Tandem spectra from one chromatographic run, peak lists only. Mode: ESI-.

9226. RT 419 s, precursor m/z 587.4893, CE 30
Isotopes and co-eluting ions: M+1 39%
m/z: 62.7804, 65.1980, 148.4430, 170.0414, 198.5020
I(rel): 100, 91, 91, 97, 91

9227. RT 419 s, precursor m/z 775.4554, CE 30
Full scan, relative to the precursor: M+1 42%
m/z: 110.9855, 116.1108, 257.2286, 279.2334, 279.2699, 301.2179, 302.2258, 633.7521, 775.4543
I(rel): 9, 10, 10, 100, 13, 99, 8, 8, 48

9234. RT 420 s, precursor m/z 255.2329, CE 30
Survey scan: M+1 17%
m/z: 87.0086, 255.2327
I(rel): 1, 100

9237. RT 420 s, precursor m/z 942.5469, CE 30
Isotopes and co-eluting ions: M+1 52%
m/z: 141.0169, 211.1532, 252.1979, 277.2188, 301.2196, 330.1452, 506.3054, 698.6075, 818.1065
I(rel): 100, 2, 2, 5, 5, 3, 2, 2, 3

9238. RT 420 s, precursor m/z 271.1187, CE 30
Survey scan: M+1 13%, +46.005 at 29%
m/z: 59.0138, 87.0089, 129.0560, 154.1937, 183.1031, 194.2285, 195.0714, 227.1302, 271.1206
I(rel): 32, 57, 23, 17, 24, 18, 18, 26, 100

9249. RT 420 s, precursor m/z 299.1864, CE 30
m/z: 57.0345, 59.0138, 66.8871, 87.0087, 113.0607, 217.0038, 255.1967, 299.1888
I(rel): 26, 40, 21, 42, 24, 39, 21, 100

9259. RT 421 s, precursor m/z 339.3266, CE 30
m/z: 53.0323, 54.3668, 57.2736, 93.6639, 146.4099
I(rel): 89, 84, 100, 91, 100

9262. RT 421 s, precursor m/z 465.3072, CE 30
m/z: 59.0140, 353.9634, 405.2852, 448.5336
I(rel): 100, 31, 49, 25

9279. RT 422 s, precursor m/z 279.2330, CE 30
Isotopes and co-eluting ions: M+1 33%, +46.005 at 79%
m/z: 63.2700, 68.6453, 86.1835, 104.0765, 110.1211, 279.2328
I(rel): 9, 9, 9, 9, 9, 100

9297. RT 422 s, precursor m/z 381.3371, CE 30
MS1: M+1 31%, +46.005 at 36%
m/z: 63.0374, 117.1052, 163.9571, 245.9284, 381.3419
I(rel): 12, 11, 11, 11, 100

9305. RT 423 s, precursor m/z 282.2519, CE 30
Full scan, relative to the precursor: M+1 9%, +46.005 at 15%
m/z: 81.0342, 83.0501, 99.0452, 282.2520
I(rel): 8, 8, 10, 100

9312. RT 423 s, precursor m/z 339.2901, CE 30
m/z: 50.0338, 314.3083, 339.2855
I(rel): 8, 7, 100

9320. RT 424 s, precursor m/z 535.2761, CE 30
m/z: 57.0347, 59.0138, 97.0661, 297.7610, 323.9298
I(rel): 61, 63, 100, 60, 64

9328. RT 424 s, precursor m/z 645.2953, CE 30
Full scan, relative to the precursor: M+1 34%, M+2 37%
m/z: 77.0524, 129.0152, 375.0523, 561.2016, 562.2032, 629.2631, 630.2629, 645.2916
I(rel): 9, 10, 10, 100, 16, 75, 17, 47

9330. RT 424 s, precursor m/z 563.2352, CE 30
m/z: 103.5964, 116.5969, 139.1386, 174.4729, 254.0661
I(rel): 96, 91, 100, 94, 94

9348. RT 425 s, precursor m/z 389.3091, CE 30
m/z: 57.0345, 59.0138, 66.6627, 73.1419, 73.6471, 87.0091
I(rel): 8, 100, 6, 6, 5, 10

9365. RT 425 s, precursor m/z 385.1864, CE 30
m/z: 59.0139, 229.1316, 314.6699, 385.1914
I(rel): 100, 40, 33, 50

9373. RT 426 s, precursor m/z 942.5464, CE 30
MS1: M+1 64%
m/z: 112.8758, 141.0169, 241.7236, 277.2177, 301.2179, 533.4858
I(rel): 2, 100, 2, 3, 5, 2

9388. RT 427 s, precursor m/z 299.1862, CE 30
m/z: 53.9932, 55.0780, 59.0140, 87.0086, 127.0403, 217.0023, 299.1838
I(rel): 22, 25, 39, 49, 23, 44, 100

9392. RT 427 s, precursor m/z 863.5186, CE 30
m/z: 257.2275, 258.2318, 277.2181, 278.2191, 279.2236, 301.2175, 302.2209, 303.2229, 304.2296, 325.0098, 788.5159, 789.5199
I(rel): 16, 15, 54, 82, 24, 77, 100, 57, 11, 10, 19, 24

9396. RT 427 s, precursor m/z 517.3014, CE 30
m/z: 59.0139, 113.0611, 196.8550, 234.2420
I(rel): 100, 43, 33, 28

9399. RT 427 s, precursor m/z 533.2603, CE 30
m/z: 59.0138, 113.0614, 130.9450, 165.9796, 399.8714, 440.9111
I(rel): 100, 81, 54, 53, 58, 57

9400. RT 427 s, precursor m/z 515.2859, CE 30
m/z: 59.0138, 61.0949, 84.1637, 168.5390, 170.2902
I(rel): 100, 21, 21, 22, 23

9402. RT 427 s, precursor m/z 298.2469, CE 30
m/z: 59.0139, 69.9117, 217.0038, 298.2470
I(rel): 45, 26, 32, 100

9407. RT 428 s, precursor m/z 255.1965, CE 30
m/z: 87.0086, 255.1970
I(rel): 7, 100

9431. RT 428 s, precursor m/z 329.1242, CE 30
m/z: 59.0138, 87.0088, 226.7441, 311.2251
I(rel): 100, 33, 20, 23

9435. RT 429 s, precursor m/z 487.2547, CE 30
m/z: 59.0139, 305.8886, 392.6922
I(rel): 100, 36, 28

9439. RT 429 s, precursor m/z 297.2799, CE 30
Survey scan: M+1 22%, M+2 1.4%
m/z: 297.2433, 297.2801
I(rel): 10, 100

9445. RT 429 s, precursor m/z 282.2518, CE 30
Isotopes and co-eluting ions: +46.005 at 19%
m/z: 59.6764, 83.0503, 143.7357, 249.3248, 282.2524
I(rel): 6, 6, 6, 6, 100

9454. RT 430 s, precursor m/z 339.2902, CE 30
m/z: 55.3347, 58.5632, 115.0885
I(rel): 95, 98, 100

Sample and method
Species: Caenorhabditis elegans
MS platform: Thermo Orbitrap ID-X Tribrid
Genotype: wild type
Time: day 1 adult
Medium: NGM plates with OP50, 51 mM NaCl
Method: negative mode lipidomics, C18
Material: whole worms (day 1 adults)
This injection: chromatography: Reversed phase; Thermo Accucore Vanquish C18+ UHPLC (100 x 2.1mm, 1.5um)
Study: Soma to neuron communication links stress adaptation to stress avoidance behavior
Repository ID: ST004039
